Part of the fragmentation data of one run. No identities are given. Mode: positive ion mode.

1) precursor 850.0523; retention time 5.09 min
808.003 100; 850.049 45; 809.007 32; 675.973 9; 563.960 8; 543.959 8; 328.978 8; 257.192 7; 299.170 6; 247.941 6; 451.945 6; 319.932 5; 288.016 5; 227.166 5

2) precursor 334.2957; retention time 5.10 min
334.291 100; 257.042 30; 261.207 27; 221.167 26; 280.267 25; 277.226 24; 275.252 22; 298.265 22; 149.058 21; 324.038 18; 317.290 17; 243.201 17; 327.113 16; 321.079 13

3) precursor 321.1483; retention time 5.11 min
321.151 100; 305.253 26; 95.086 25; 95.060 24; 179.081 21; 240.200 21; 277.219 20; 89.058 19; 163.112 18; 239.196 18; 119.082 16; 145.105 15; 319.232 14; 319.131 11

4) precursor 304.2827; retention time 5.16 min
97.100 100; 207.105 72; 258.160 59; 259.200 53; 211.099 51; 286.257 51; 286.056 50; 178.130 47; 199.136 37; 287.209 34

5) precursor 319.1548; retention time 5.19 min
239.196 100; 240.200 12; 151.063 11; 97.102 9; 111.114 8; 253.142 7; 280.232 7; 239.073 7; 303.187 7; 275.210 6; 277.180 6; 205.161 6; 296.198 6; 207.114 5

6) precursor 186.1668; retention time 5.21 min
128.106 100; 186.165 77; 100.076 51; 129.114 43; 170.154 36; 114.090 33; 182.145 31; 135.114 24; 97.064 22; 156.138 21; 168.139 18; 170.058 18; 142.123 16; 140.992 13

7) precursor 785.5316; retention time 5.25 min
268.262 100; 371.327 89; 372.328 18; 269.265 10; 270.272 7; 373.329 5

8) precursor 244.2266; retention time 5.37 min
244.224 100; 98.102 21; 207.133 18; 209.153 16; 183.150 13; 159.107 12; 225.151 11; 93.067 10

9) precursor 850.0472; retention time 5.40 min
808.001 100; 850.047 29; 808.999 19; 675.976 17; 583.970 5; 535.007 5; 299.160 4; 317.940 4; 810.005 4; 175.989 4

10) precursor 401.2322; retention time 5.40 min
107.069 100; 261.239 58; 379.181 41; 305.268 31; 341.194 29; 262.251 21; 187.029 18; 362.181 17; 381.220 15; 157.099 14; 269.151 14; 151.098 13; 99.079 12; 133.066 12

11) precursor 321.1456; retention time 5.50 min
319.227 100; 95.081 51; 243.134 47; 269.184 41; 319.254 40; 295.123 38; 235.158 36; 303.232 36; 191.105 33; 241.191 33; 296.188 21; 279.176 20; 135.074 19; 126.090 15

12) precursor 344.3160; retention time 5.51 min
308.291 100; 240.230 78; 344.319 72; 163.073 36; 309.289 28; 326.310 27; 106.047 25; 291.263 22; 137.135 21; 167.132 19; 111.117 19; 177.165 18; 192.100 16; 184.143 15

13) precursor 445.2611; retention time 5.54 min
305.267 100; 443.275 12; 143.093 11; 285.212 10; 195.119 10; 445.266 10; 118.085 10; 361.219 8; 165.048 8; 215.083 8; 167.141 8; 167.069 7; 306.270 7; 400.297 7

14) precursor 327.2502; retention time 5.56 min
325.278 100; 268.265 73; 269.256 41; 162.138 40; 263.094 35; 325.238 35; 235.202 32; 193.117 18; 325.163 12

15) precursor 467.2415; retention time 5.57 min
327.252 100; 407.209 86; 408.210 24; 328.257 23; 425.184 8; 424.183 7; 423.180 7; 245.151 6; 441.182 6; 313.031 6; 247.153 5; 165.127 5; 248.164 5; 465.275 5

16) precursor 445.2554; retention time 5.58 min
305.269 100; 349.294 28; 195.122 24; 151.091 11; 445.260 11; 133.086 8; 104.069 7; 365.289 6; 304.201 6; 341.164 6; 245.152 5; 367.251 5; 442.269 5; 363.315 5

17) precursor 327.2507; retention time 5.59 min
327.249 100; 190.125 18; 184.096 12; 289.041 12; 293.211 8; 310.306 8; 229.024 3; 200.920 2

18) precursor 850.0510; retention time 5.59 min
808.004 100; 371.276 87; 809.014 33; 451.233 30; 372.276 16; 415.300 15; 407.210 13; 359.950 12; 327.256 10; 675.990 9; 387.254 8; 446.294 8; 635.983 8; 319.930 8

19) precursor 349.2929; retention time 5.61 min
349.290 100; 195.121 71; 133.085 23; 177.113 15; 196.126 14; 305.267 12; 178.109 9; 139.065 9; 199.206 7; 347.203 6; 287.256 5; 98.100 5; 306.254 5; 89.062 5

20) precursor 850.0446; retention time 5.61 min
807.996 100; 371.270 28; 850.045 25; 808.999 24; 675.950 15; 451.227 14; 431.950 11; 175.987 10; 349.292 9; 411.939 7; 468.187 7; 543.975 7; 157.099 5; 372.214 5

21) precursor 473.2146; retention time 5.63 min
473.215 100; 239.147 16; 393.265 4; 394.328 3; 133.079 3; 405.179 3; 155.143 2; 97.102 2; 393.319 2; 394.254 2; 229.159 2; 455.363 2; 406.167 2; 255.209 2

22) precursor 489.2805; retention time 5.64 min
349.295 100; 195.123 22; 350.297 21; 133.089 8; 243.226 7; 177.108 6; 453.328 6; 151.094 5; 429.254 5; 216.081 4; 107.076 4; 410.343 4

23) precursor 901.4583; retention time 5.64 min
371.274 100; 473.211 24; 372.277 21; 821.496 12; 474.213 5

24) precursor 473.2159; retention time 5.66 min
473.214 100; 393.323 42; 394.327 13; 239.146 10; 353.261 6; 240.151 5; 395.325 4; 142.936 3; 221.141 3; 137.134 3; 369.238 3; 367.140 3; 133.087 2; 255.165 2

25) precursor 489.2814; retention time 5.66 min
349.293 100; 393.319 39; 410.351 35; 239.147 16; 133.090 13; 350.296 12; 195.123 10; 228.001 9; 408.341 8; 193.078 7; 411.363 7; 371.274 7; 155.180 7; 393.836 6

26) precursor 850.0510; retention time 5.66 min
807.997 100; 675.977 18; 451.945 7; 810.004 7; 429.943 7; 431.945 7; 299.923 7; 809.069 6; 563.961 6; 808.995 6; 246.922 6; 175.111 5; 583.979 5; 359.946 5

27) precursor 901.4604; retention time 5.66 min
371.278 100; 372.283 32; 473.216 15; 821.509 14; 822.520 8; 373.282 5; 451.257 5

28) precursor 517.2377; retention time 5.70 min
517.243 100; 89.058 4; 397.297 4; 133.083 3; 437.348 3; 413.290 3; 349.233 2; 177.048 2; 253.182 2; 225.039 2; 265.137 2; 239.092 2; 163.070 2; 265.101 2

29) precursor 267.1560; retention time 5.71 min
267.159 100; 95.084 24; 191.108 24; 231.222 24; 145.103 23; 149.137 23; 243.066 14; 175.034 13; 247.161 5

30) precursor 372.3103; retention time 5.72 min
372.306 100; 268.255 13; 85.025 10; 313.239 9; 269.268 4; 247.168 4; 206.126 4; 355.202 4; 294.191 3; 125.095 3; 370.245 3; 355.288 3; 255.233 3; 243.202 3

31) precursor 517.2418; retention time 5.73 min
517.238 100; 437.345 64; 438.347 20; 133.086 7; 283.168 7; 397.288 6; 287.260 4; 177.114 4; 244.232 3; 243.229 3; 89.054 3

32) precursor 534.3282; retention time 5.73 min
454.373 100; 437.342 69; 455.374 36; 438.348 32; 177.110 18; 393.316 17; 133.079 16; 283.177 15; 456.372 8; 439.368 7; 243.234 7; 239.156 7; 452.357 6; 395.329 6

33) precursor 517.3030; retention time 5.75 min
437.347 100; 438.352 42; 283.176 20; 177.110 10; 133.086 9; 243.233 9; 439.358 7; 239.149 5

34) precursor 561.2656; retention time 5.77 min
561.264 100; 481.370 60; 482.374 12; 133.085 9; 327.210 6; 441.317 6; 177.112 4; 243.237 3; 287.260 3; 481.314 3

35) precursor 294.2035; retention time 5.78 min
294.207 100; 255.232 14; 232.180 10; 292.206 10; 93.064 10; 98.108 9; 275.199 9; 267.165 8; 279.225 8; 169.125 7

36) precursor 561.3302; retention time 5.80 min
481.374 100; 482.377 24; 133.085 13; 287.259 11; 483.390 9; 327.205 8; 221.134 8; 89.056 7; 155.176 6; 177.118 6; 117.092 5; 309.199 5; 349.295 5; 249.179 5

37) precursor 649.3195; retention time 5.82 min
649.321 100; 569.426 18; 529.369 9; 570.434 6; 530.376 4; 177.112 3; 243.233 2; 297.240 2; 287.257 2; 265.101 2; 133.088 1; 547.393 1; 199.207 1; 283.180 1

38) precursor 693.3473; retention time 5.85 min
693.339 100; 613.444 22; 614.455 15; 573.396 8; 147.130 6; 574.389 6; 287.263 5; 318.269 4; 501.356 4; 382.161 4; 243.244 3; 234.984 3; 593.403 3; 255.126 3

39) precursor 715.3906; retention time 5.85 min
635.433 100; 636.438 40; 421.346 15; 637.438 14; 422.357 9; 381.167 5; 318.277 5; 215.064 4

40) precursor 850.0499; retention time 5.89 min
807.999 100; 850.048 43; 809.007 15; 675.984 15; 655.980 6; 767.524 6; 563.975 5; 543.966 5; 319.935 4; 359.947 4; 695.996 4

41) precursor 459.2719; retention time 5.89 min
319.283 100; 363.306 16; 151.098 14; 320.285 10; 133.085 10; 117.087 9; 380.328 6; 95.085 6; 275.082 6; 154.934 6; 113.134 6; 459.273 6; 369.241 6; 152.099 6

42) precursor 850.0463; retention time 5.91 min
808.002 100; 850.041 30; 809.001 16; 675.991 14; 563.968 10; 655.965 5; 810.001 5; 175.987 5; 543.957 5; 299.925 4; 368.983 4; 695.979 4; 385.298 4

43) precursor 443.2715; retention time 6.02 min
363.307 100; 425.307 20; 101.058 18; 268.220 18; 136.086 17; 378.134 17; 242.210 17; 275.240 16; 91.053 14; 407.312 14; 269.094 14; 153.091 13; 267.266 12; 177.104 12

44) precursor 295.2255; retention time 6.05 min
277.219 100; 179.144 98; 295.222 63; 111.081 39; 293.205 39; 293.241 31; 277.178 27; 250.226 25; 261.225 25; 95.081 24; 149.093 23; 163.148 23; 209.114 23; 177.089 23

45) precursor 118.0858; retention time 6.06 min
118.086 100; 118.046 17; 118.178 15; 118.202 10; 118.223 6; 118.292 5

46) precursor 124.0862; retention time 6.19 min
124.085 100; 123.962 19; 124.411 3

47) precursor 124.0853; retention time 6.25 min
124.087 100; 123.111 15; 124.347 5

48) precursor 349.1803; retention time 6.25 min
349.176 100; 347.232 24; 324.219 15; 331.300 15; 310.193 13; 323.224 10; 272.166 10; 325.143 10; 325.227 8

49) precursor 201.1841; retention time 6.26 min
201.187 100; 89.057 8; 131.109 6; 183.164 6; 146.124 6; 184.176 4; 86.103 2

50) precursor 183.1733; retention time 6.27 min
95.083 100; 183.177 52; 83.086 52; 109.099 40; 81.072 20; 159.972 17; 141.962 17

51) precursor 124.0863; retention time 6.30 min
124.087 100; 123.122 15; 123.086 12; 123.968 9

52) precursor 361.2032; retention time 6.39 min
281.247 100; 282.248 16; 151.094 14; 221.152 13; 185.080 12; 164.077 11; 179.191 10; 267.170 9; 325.298 9; 343.205 8; 250.081 6

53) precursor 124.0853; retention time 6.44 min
124.088 100; 93.042 9

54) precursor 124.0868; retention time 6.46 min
124.087 100; 105.951 8

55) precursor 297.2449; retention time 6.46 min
279.226 100; 257.253 30; 154.131 24; 139.148 22; 295.220 21; 95.084 18; 184.140 18; 197.110 17; 171.097 17; 251.245 15; 121.104 11; 107.083 10; 233.225 10; 237.186 10

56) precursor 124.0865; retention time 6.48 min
124.085 100; 124.040 18

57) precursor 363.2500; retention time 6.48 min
363.248 100; 99.119 10; 221.149 8; 246.129 8; 361.233 7; 237.167 6; 281.242 6; 333.109 6; 247.207 6; 266.254 5; 335.279 5; 307.095 5; 255.085 4; 93.069 4

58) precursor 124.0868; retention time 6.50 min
124.090 100; 123.962 45; 124.040 15; 123.919 5

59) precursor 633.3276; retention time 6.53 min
633.327 100; 513.377 7; 553.427 3; 514.374 3; 553.393 2; 239.100 2; 177.108 2; 243.124 2; 309.119 2; 377.267 2; 631.399 2; 265.111 2; 511.380 2; 494.333 1

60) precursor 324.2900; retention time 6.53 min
322.258 100; 293.201 98; 307.243 71; 306.302 70; 194.153 65; 264.259 65; 277.228 65; 247.229 63; 135.115 62; 287.212 62; 125.057 58; 243.235 58; 261.251 56; 265.255 56

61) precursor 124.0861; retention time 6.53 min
124.087 100; 82.936 10

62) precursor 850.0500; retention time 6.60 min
807.998 100; 850.052 47; 751.510 39; 675.982 34; 809.011 23; 471.230 16; 299.926 14; 326.284 12; 752.523 12; 369.295 10; 405.219 9; 325.277 9; 583.983 9; 465.205 8

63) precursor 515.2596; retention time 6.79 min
515.260 100; 239.149 11; 435.367 9; 395.310 5; 240.143 5; 435.308 4; 505.871 3; 157.087 2; 99.042 2; 347.253 2; 419.209 2; 133.083 2; 319.104 2; 420.235 2

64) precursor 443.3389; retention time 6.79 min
443.336 100; 179.067 11; 440.367 10; 125.138 9; 348.314 9; 343.158 8; 281.243 7; 338.352 7; 265.185 7; 285.187 7; 316.097 7; 347.328 6; 441.276 5; 390.178 5

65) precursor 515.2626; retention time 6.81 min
515.262 100; 435.363 14; 239.153 10; 513.358 5; 240.150 4; 133.088 3; 395.307 3; 177.113 2; 89.062 2; 374.273 2; 227.234 2; 209.191 2; 487.484 2; 160.942 2

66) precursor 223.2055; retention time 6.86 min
205.195 100; 165.162 33; 217.073 32

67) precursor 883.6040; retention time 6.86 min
883.598 100; 559.287 51; 560.294 8; 515.264 6; 107.087 4; 880.673 3; 879.664 3; 315.190 2; 881.542 2; 178.109 2; 108.092 2; 561.285 2

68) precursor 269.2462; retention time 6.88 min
229.216 100; 237.218 81; 193.191 47; 97.099 45; 185.149 41; 139.066 38; 112.084 31; 157.164 28; 101.060 27; 113.093 27; 251.198 26; 252.245 26; 225.217 26; 186.160 25

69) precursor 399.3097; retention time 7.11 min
399.311 100; 107.070 24; 187.027 5; 296.299 4; 89.062 4; 317.300 3; 108.074 3; 124.991 3; 318.303 3; 397.275 3; 381.312 2; 188.035 2; 169.119 2; 298.311 2

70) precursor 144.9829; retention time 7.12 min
121.966 100; 144.980 54; 131.960 14; 100.969 7; 102.064 6

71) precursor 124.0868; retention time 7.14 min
124.087 100; 123.964 13; 123.114 10

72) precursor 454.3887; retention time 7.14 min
454.394 100; 353.335 11; 183.137 9; 175.115 8; 191.147 8; 163.000 8; 352.350 8; 437.206 8; 377.163 7; 327.270 7; 173.138 7; 135.111 7; 253.111 7; 317.313 7

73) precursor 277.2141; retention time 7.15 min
277.216 100; 259.135 11; 261.215 9

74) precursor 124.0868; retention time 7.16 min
124.085 100; 107.061 6

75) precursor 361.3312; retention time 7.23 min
151.098 100; 361.335 65; 133.088 21; 89.058 12; 152.098 12; 85.103 9; 109.102 8; 359.250 8; 149.127 7; 153.096 7; 97.099 6; 151.047 6; 268.313 6; 280.221 6

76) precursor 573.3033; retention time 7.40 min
573.307 100; 493.411 49; 494.409 13; 283.174 9; 493.346 7; 133.085 6; 177.110 4; 299.291 4; 97.099 4; 495.414 3; 469.348 2; 89.060 2; 453.361 2

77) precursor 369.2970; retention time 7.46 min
369.296 100; 367.281 18; 241.098 1; 324.323 1; 97.063 1; 367.192 1; 264.183 1; 351.296 1; 284.202 1; 335.250 1; 345.174 1; 351.223 1; 343.240 1

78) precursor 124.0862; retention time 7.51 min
124.087 100; 123.962 13

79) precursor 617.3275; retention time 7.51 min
617.334 100; 537.440 24; 538.447 9; 497.380 5; 327.202 4; 299.302 3; 539.442 3; 133.084 2; 498.393 2; 177.109 2; 89.062 2; 314.142 2; 343.342 2; 346.141 2

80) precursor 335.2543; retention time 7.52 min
335.254 100; 333.237 9; 305.243 9; 225.188 8; 333.171 7; 209.162 6; 109.099 5; 205.196 5; 217.193 5; 274.109 4; 333.361 4; 299.254 4; 269.246 1

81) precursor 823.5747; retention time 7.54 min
823.570 100; 819.630 2; 820.621 1; 822.019 1; 133.085 1; 177.118 1; 125.097 1; 314.231 1; 263.159 1; 505.329 1; 705.376 1; 819.555 1; 242.285 1; 631.413 1

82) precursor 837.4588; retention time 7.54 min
837.467 100; 717.511 8; 718.521 4; 757.567 3; 737.540 2; 736.532 1; 283.177 1; 719.535 1; 735.536 1; 759.573 1; 239.088 1; 343.330 1; 149.142 1; 674.489 1

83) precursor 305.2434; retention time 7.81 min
175.152 100; 93.071 70; 286.094 59; 303.110 46; 289.142 44; 193.076 35

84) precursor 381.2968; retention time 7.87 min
381.293 100; 109.100 12; 205.193 8; 265.188 6; 379.118 6; 254.102 5; 191.000 4; 364.229 4; 197.154 4; 315.221 4; 365.318 4; 217.196 4; 365.290 4; 127.109 3

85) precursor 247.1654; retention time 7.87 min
247.164 100; 124.088 90; 157.095 9; 179.102 8

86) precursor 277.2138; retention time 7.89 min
277.211 100; 173.129 15; 275.170 14; 189.132 11

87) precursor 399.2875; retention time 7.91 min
399.282 100; 397.328 66; 296.288 48; 161.100 31; 259.164 22; 167.055 20; 109.098 19; 364.321 17; 333.272 16; 366.116 16; 95.082 14; 380.379 12; 121.064 11; 351.134 11

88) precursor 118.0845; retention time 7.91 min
118.086 100

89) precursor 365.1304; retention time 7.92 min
365.136 100; 109.100 20; 283.119 9; 335.077 8; 347.189 8; 265.140 7; 323.243 7; 327.288 6; 287.260 6; 149.019 3

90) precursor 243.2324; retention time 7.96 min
243.234 100; 215.201 15; 149.100 11; 97.100 10; 233.213 6; 201.167 6; 139.113 6; 207.132 5

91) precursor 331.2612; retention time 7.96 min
331.259 100; 149.065 32; 265.242 31; 165.113 26; 141.090 23; 285.136 22; 315.163 17; 271.226 13; 273.174 9; 133.085 7

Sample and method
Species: Homo sapiens
Mass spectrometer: maXis
Preparation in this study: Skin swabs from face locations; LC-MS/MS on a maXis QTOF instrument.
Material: facial skin swab
Treatment: Colgate facial cleanser
Time: day 14, 24 hours after use
Study: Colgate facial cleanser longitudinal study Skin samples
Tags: Facial cleanser, skin, temporal
Repository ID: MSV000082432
